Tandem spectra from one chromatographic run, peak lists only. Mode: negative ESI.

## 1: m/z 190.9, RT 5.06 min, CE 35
```text
146.9 [100]
```

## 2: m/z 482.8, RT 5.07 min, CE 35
```text
191.0 [5];
336.8 [100];
439.0 [5]
```

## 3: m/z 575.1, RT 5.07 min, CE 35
```text
344.8 [13];
396.6 [10];
414.8 [5];
422.9 [5];
429.1 [10];
484.7 [46];
485.9 [12];
487.8 [5];
500.7 [6];
501.5 [21];
512.8 [9];
520.0 [5];
528.8 [100];
529.7 [27];
530.7 [30];
531.5 [40];
546.4 [5];
547.9 [4];
556.8 [44];
566.0 [5];
566.9 [12]
```

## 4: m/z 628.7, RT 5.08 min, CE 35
```text
322.0 [17];
336.8 [48];
439.1 [6];
454.6 [11];
466.5 [30];
481.7 [15];
482.6 [100];
483.2 [4];
484.6 [5];
492.9 [11];
494.9 [4];
496.8 [18];
538.6 [9];
539.8 [16];
540.8 [31];
554.9 [15];
555.8 [11];
563.2 [38];
565.6 [4];
571.6 [12];
579.3 [25];
581.8 [23];
582.9 [33];
584.0 [13];
597.8 [22];
610.0 [12];
610.7 [30]
```

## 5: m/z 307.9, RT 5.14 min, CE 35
```text
263.8 [100]
```

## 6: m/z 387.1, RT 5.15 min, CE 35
```text
341.2 [100];
368.9 [6]
```

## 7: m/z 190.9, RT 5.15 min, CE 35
```text
146.9 [100]
```

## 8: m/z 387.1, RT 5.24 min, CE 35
```text
341.2 [100]
```

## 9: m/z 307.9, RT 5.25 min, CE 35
```text
263.8 [100]
```

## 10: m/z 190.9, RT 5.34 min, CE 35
```text
147.0 [100]
```

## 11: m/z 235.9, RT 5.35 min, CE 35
```text
145.9 [100];
191.4 [8];
192.1 [15]
```

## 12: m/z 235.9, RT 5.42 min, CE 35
```text
145.8 [100];
192.0 [19]
```

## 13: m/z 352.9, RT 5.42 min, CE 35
```text
218.9 [6];
262.9 [100];
265.0 [5];
309.0 [4]
```

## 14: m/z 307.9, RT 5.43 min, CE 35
```text
261.9 [4];
263.8 [100]
```

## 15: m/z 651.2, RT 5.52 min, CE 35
```text
505.0 [10];
505.8 [22];
561.8 [5];
576.8 [14];
582.6 [13];
604.6 [40];
605.5 [54];
607.7 [10];
613.1 [6];
614.5 [15];
618.6 [100];
632.6 [33];
634.9 [38]
```

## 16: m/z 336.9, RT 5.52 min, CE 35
```text
146.9 [9];
191.0 [100];
262.9 [12];
290.4 [9];
291.0 [6];
292.9 [92]
```

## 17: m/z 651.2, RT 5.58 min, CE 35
```text
218.0 [15];
309.2 [35];
343.0 [10];
461.2 [59];
473.3 [25];
504.6 [19];
505.2 [38];
543.3 [61];
560.8 [78];
562.5 [12];
563.1 [12];
563.8 [31];
576.7 [76];
587.5 [31];
588.9 [8];
591.4 [32];
605.1 [100];
606.7 [11];
608.6 [15];
614.7 [20];
622.8 [15];
628.0 [62];
631.5 [12];
642.9 [49]
```

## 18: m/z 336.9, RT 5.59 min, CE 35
```text
146.8 [17];
191.0 [100];
207.0 [4];
262.8 [13];
290.8 [6];
292.8 [70]
```

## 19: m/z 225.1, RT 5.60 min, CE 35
```text
179.1 [100];
180.9 [41];
195.1 [5];
207.0 [27]
```

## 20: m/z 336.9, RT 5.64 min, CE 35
```text
146.8 [12];
190.9 [100];
262.9 [19];
290.7 [12];
292.8 [65]
```

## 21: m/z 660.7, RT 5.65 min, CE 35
```text
218.7 [11];
262.9 [12];
265.4 [4];
352.9 [100];
570.5 [18];
614.3 [15];
615.0 [8];
618.5 [5];
628.5 [6]
```

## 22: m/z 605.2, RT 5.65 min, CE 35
```text
269.1 [100];
311.3 [6];
443.3 [19];
455.8 [7];
459.6 [5];
469.3 [6];
473.3 [36];
502.9 [5];
533.4 [4];
545.3 [35];
558.9 [20];
563.3 [77];
577.3 [5];
587.6 [5]
```

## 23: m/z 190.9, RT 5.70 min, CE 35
```text
146.9 [100]
```

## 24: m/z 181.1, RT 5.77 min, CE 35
```text
59.0 [4];
71.0 [6];
85.0 [6];
88.9 [26];
100.9 [36];
113.0 [9];
119.0 [32];
130.9 [15];
136.9 [13];
142.9 [12];
148.9 [8];
160.9 [6];
163.0 [100]
```

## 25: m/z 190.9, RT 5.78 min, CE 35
```text
146.9 [100]
```

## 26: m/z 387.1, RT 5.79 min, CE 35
```text
341.2 [100]
```

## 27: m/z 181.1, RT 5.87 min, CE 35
```text
59.0 [7];
70.9 [4];
88.9 [26];
100.9 [32];
112.9 [10];
119.0 [30];
131.0 [13];
136.8 [9];
143.0 [12];
148.9 [8];
161.0 [5];
163.1 [100]
```

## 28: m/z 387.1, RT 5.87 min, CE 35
```text
341.1 [100]
```

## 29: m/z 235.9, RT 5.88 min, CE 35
```text
145.9 [100];
191.3 [5];
192.0 [14]
```

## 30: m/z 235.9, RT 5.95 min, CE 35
```text
145.9 [100];
191.9 [10]
```

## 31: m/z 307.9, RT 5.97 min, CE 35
```text
263.9 [100]
```

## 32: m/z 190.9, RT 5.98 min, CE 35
```text
146.9 [100]
```

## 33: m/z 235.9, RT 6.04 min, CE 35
```text
145.9 [100];
191.4 [6];
192.0 [9]
```

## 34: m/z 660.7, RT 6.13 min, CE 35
```text
218.9 [8];
220.6 [6];
262.9 [32];
352.9 [100];
570.8 [61];
576.2 [5];
614.7 [32];
637.3 [19];
643.0 [4]
```

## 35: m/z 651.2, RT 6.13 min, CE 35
```text
342.8 [14];
560.7 [51];
562.8 [57];
568.9 [26];
578.0 [22];
589.0 [33];
591.5 [26];
604.9 [100];
605.6 [62];
607.0 [11];
621.9 [8];
628.4 [11];
633.3 [15]
```

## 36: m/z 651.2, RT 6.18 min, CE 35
```text
252.9 [9];
298.9 [7];
343.0 [22];
420.9 [9];
489.5 [6];
500.6 [10];
542.8 [8];
562.0 [17];
563.4 [11];
566.4 [12];
576.7 [15];
577.8 [30];
583.1 [18];
605.1 [100];
606.9 [37];
614.8 [8];
627.7 [8];
633.3 [12]
```

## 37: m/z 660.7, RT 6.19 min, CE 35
```text
218.8 [4];
262.9 [33];
353.0 [100];
524.1 [6];
570.9 [15];
614.0 [15];
616.3 [12]
```

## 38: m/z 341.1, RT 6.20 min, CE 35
```text
113.0 [5];
119.1 [6];
131.0 [6];
142.9 [7];
178.9 [32];
193.0 [4];
206.7 [7];
250.9 [7];
265.2 [6];
281.1 [5];
294.9 [55];
296.9 [100];
298.2 [13];
312.7 [31];
320.8 [4];
322.8 [21]
```

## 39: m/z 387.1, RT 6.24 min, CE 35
```text
341.2 [100]
```

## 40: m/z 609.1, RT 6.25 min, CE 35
```text
306.1 [20];
447.2 [48];
463.8 [61];
478.5 [43];
480.1 [45];
521.4 [58];
540.8 [47];
541.9 [59];
545.0 [32];
562.7 [44];
565.3 [100];
580.2 [66];
590.9 [64]
```

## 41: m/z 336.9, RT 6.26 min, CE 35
```text
147.1 [14];
190.8 [100];
247.9 [4];
262.9 [4];
290.9 [15];
292.4 [18];
293.0 [77]
```

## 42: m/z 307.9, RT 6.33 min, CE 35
```text
261.1 [5];
263.3 [10];
263.9 [100]
```

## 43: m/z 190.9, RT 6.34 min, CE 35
```text
146.9 [100]
```

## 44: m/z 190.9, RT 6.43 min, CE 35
```text
146.9 [100]
```

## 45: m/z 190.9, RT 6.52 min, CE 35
```text
147.0 [100]
```

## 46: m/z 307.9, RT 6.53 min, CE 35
```text
263.8 [100]
```

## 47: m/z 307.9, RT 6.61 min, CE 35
```text
263.8 [100]
```

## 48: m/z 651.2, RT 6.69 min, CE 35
```text
343.0 [6];
504.6 [19];
519.9 [11];
523.3 [16];
560.2 [29];
561.8 [9];
566.8 [66];
576.9 [29];
584.9 [11];
586.9 [21];
605.0 [100];
606.6 [18];
614.6 [10]
```

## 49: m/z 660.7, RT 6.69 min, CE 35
```text
218.9 [8];
262.6 [15];
265.0 [7];
352.9 [100];
425.0 [4];
481.0 [8];
570.9 [20];
593.3 [14];
614.2 [14];
614.8 [5];
616.4 [13];
630.6 [10];
637.2 [21];
644.7 [6]
```

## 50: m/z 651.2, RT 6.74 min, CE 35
```text
252.8 [21];
343.0 [30];
505.0 [22];
576.9 [14];
581.6 [13];
588.8 [13];
604.4 [41];
605.0 [9];
606.5 [27];
607.9 [49];
619.2 [39];
620.7 [10];
627.8 [52];
632.5 [24];
636.4 [100];
641.6 [12]
```

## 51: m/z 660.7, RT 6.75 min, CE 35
```text
262.7 [8];
264.8 [8];
352.9 [100];
570.8 [18];
597.0 [6];
611.4 [12];
616.3 [4];
630.0 [8];
637.2 [13];
637.8 [7];
642.6 [18]
```

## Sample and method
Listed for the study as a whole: Petroselinum crispum, blank sample
Acquired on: LTQ-FT (Thermo Fisher Scientific)
This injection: cultivar: Paramount; treatment: cultivation shelf grown; organism: Petroselinum crispum; tissue: root
Title: LC-MS analysis of parsley
